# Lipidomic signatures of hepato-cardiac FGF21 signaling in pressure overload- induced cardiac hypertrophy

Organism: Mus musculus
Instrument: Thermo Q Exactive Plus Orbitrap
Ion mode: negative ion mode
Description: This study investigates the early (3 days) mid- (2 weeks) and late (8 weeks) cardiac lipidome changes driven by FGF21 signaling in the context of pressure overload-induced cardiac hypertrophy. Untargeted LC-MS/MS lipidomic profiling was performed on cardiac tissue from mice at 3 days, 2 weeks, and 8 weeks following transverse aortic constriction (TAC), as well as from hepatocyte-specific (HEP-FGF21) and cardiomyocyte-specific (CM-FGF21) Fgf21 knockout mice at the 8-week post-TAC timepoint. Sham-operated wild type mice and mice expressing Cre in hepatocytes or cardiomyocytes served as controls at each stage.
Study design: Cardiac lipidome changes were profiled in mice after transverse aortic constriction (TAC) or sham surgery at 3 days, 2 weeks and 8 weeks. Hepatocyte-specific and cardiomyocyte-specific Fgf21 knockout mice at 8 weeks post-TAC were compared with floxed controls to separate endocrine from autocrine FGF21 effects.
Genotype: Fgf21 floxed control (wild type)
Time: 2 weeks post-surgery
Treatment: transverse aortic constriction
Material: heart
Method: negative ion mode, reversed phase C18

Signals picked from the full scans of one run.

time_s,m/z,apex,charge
335,719.4878,1.3e5,1
335,259.9010,8.0e4,-
335,342.8556,3.9e5,-
335,341.8579,2.8e5,-
335,201.8581,2.5e5,-
335,215.8453,1.5e5,-
335,818.5136,1.5e5,1
335,287.9038,9.6e4,-
335,797.5347,9.0e4,-
335,301.9559,6.9e4,-
336,340.8600,1.2e5,-
336,343.8534,1.1e5,-
336,789.5289,9.7e4,-
336,332.8273,8.5e4,-
336,589.0321,7.1e4,-
336,661.0318,7.0e4,-
337,258.9008,3.0e5,-
337,212.9101,2.5e5,-
337,765.5771,2.3e5,1
337,198.8635,1.4e5,-
337,314.8609,8.4e4,-
337,435.0276,8.0e4,-
337,864.5773,7.3e4,-
337,531.0270,7.3e4,-
337,425.0257,6.7e4,-
338,878.5929,1.5e5,1
338,985.4762,1.2e5,1
338,816.5194,8.3e4,1
338,984.4766,8.0e4,-
338,710.4777,7.0e4,-
338,274.9959,6.7e4,-
338,551.0335,9.4e4,-
338,525.0558,6.8e4,-
338,199.8502,6.7e4,-
338,950.5228,6.5e4,1
340,230.9882,9.5e4,-
340,433.0487,6.6e4,-
341,861.5412,3.1e5,1
341,832.5505,2.4e5,1
341,332.9985,7.7e4,-
341,541.0507,7.7e4,-
341,236.9953,7.3e4,-
342,924.5771,1.3e5,1
342,1271.7484,6.8e4,-
342,949.4753,6.7e4,-
342,895.5354,1.6e5,-
342,925.4086,1.1e5,-
342,293.1763,9.7e4,-
342,603.0474,7.4e4,-
342,283.0212,6.6e4,-
343,934.4402,3.5e5,-
343,509.0245,7.9e4,-
343,443.0160,7.5e4,-
343,649.0324,7.3e4,-
343,1083.3683,6.7e4,1
343,303.0273,6.7e4,-
344,854.4958,1.7e5,1
344,351.0090,1.4e5,-
344,212.9972,1.2e5,-
344,591.0476,6.9e4,-
344,231.9313,1.2e5,-
344,240.9903,9.8e4,-
344,559.0411,9.3e4,-
344,657.0566,8.8e4,-
344,417.0175,8.6e4,-
344,896.5388,7.3e4,-
344,563.0160,7.3e4,-
345,220.8868,1.6e5,-
345,463.0226,1.1e5,-
345,601.0316,9.8e4,-
345,916.4673,8.6e4,-
345,495.0287,8.4e4,-
345,613.0509,8.0e4,-
345,299.0163,7.3e4,-
345,509.0443,7.2e4,-
345,639.0290,7.0e4,-
345,171.0188,6.8e4,-
345,521.0250,6.7e4,-
345,567.0283,6.6e4,-
345,787.2282,6.5e4,-
346,920.4402,3.9e5,1
346,884.4404,2.7e5,1
346,808.5511,2.6e5,1
346,756.4978,1.2e5,1
346,762.5097,1.1e5,-
346,485.0247,9.4e4,-
346,559.0216,9.0e4,-
346,869.4293,8.5e4,-
346,675.0469,8.4e4,-
346,964.5384,7.7e4,-
346,235.0032,7.5e4,-
346,187.9408,7.2e4,-
346,541.0136,6.6e4,-
346,998.4916,1.0e5,-
346,577.0320,8.8e4,-
346,932.4000,7.4e4,-
346,651.0286,7.0e4,-
347,770.5072,3.2e5,1
347,764.5244,2.3e5,1
347,790.5035,2.3e5,-
347,195.0065,8.6e4,-
347,569.0243,8.6e4,-
347,609.0391,8.5e4,-
347,431.0162,8.4e4,-
347,271.0012,8.1e4,-
347,503.0157,7.5e4,-
347,363.0296,7.5e4,-
347,575.0530,7.2e4,-
347,537.0387,7.0e4,-
348,349.0135,1.2e5,-
348,511.0403,1.1e5,-
348,399.0102,8.8e4,-
348,413.0256,8.3e4,-
348,267.0100,7.9e4,-
348,334.9976,7.8e4,-
348,653.0447,7.3e4,-
348,285.0005,7.2e4,-
348,331.0229,6.7e4,-
349,245.0040,8.2e4,-
349,597.0187,7.6e4,-
349,965.5416,6.7e4,-
349,791.5066,1.1e5,-
349,529.0308,9.0e4,-
350,999.4911,1.2e5,1
350,453.0186,9.0e4,-
351,744.4984,2.5e5,-
351,795.5191,1.9e5,-
351,186.9978,1.1e5,-
351,527.0349,9.6e4,-
351,303.0075,7.9e4,-
351,493.0499,7.2e4,-
351,483.0282,7.0e4,-
351,925.4092,6.5e4,-
351,212.9972,8.7e4,-
351,571.0409,7.0e4,-
351,949.4755,6.9e4,-
352,220.9837,8.0e4,-
352,274.9960,6.7e4,-
353,796.5221,9.1e4,-
353,245.0039,6.9e4,-
353,349.0298,6.7e4,-
353,686.4775,1.7e5,1
353,835.5704,1.6e5,-
353,730.4831,1.1e5,-
353,465.0182,1.1e5,-
353,358.9960,8.4e4,-
353,1025.5076,7.4e4,1
353,431.0163,6.7e4,-
353,868.5720,6.5e4,-
354,250.9948,1.6e5,-
354,385.0313,7.0e4,-
354,643.0408,7.0e4,-
355,515.0517,7.7e4,-
355,782.5356,6.4e4,-
355,946.4553,9.4e4,-
355,245.0039,8.1e4,-
355,477.0183,7.3e4,-
355,240.9906,7.0e4,-
355,433.0486,6.6e4,-
356,778.5698,2.5e5,1
356,258.9009,1.8e5,-
356,892.5474,1.7e5,1
356,201.8582,1.6e5,-
356,215.8453,9.8e4,-
356,248.9989,8.2e4,-
356,198.8636,7.6e4,-
356,647.0529,6.5e4,-
357,834.5669,3.2e5,-
357,212.9972,1.1e5,-
357,867.4118,9.3e4,1
357,543.0466,9.0e4,-
357,154.9913,8.7e4,-
357,535.0223,7.3e4,-
357,218.9880,1.7e5,-
357,308.9982,1.0e5,-
357,356.9996,8.8e4,-
358,784.5143,1.0e5,-
358,171.0063,6.7e4,-
358,229.0089,1.4e5,-
358,776.5246,8.9e4,-
358,363.0094,8.4e4,-
358,445.0122,7.5e4,-
358,615.0462,7.3e4,-
358,509.0244,6.9e4,-
359,845.4285,3.1e5,1
359,455.0145,9.9e4,-
359,861.5418,8.3e4,-
359,268.9857,7.6e4,-
359,331.0029,7.5e4,-
360,762.5296,1.0e5,-
360,547.0216,8.6e4,-
360,336.9935,7.7e4,-
360,397.0115,7.6e4,-
360,866.5920,6.9e4,-
360,481.0130,6.6e4,-
361,767.5444,1.3e5,-
361,204.9886,9.0e4,-
361,260.9992,7.5e4,-
361,543.0281,7.3e4,-
361,625.0500,6.8e4,-
